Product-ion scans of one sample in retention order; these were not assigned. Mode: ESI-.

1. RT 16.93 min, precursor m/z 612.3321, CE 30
[398.142, 100] [236.272, 86] [158.831, 85] [130.164, 87] [111.069, 94]

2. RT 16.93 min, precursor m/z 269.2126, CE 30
[239.331, 92] [223.678, 100] [106.889, 86] [99.094, 78] [90.535, 76] [57.331, 62] [54.646, 73]

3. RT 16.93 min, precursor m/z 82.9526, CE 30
[57.525, 97] [55.364, 100]

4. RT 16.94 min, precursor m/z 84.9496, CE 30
[83.432, 100] [75.236, 91] [54.241, 80] [52.135, 82]

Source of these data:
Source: Mus musculus
Instrument: Thermo Q Exactive Orbitrap
Preparation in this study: 20 mg kidney homogenized in cold methanol with 2-chlorophenylalanine, filtered; HSS T3 reversed-phase UPLC, Q Exactive Orbitrap, positive and negative modes.
Treatment: sham surgery
Strain: C57BL/6
Method: negative mode
Time: day 21 after surgery
Material: kidney
Dataset: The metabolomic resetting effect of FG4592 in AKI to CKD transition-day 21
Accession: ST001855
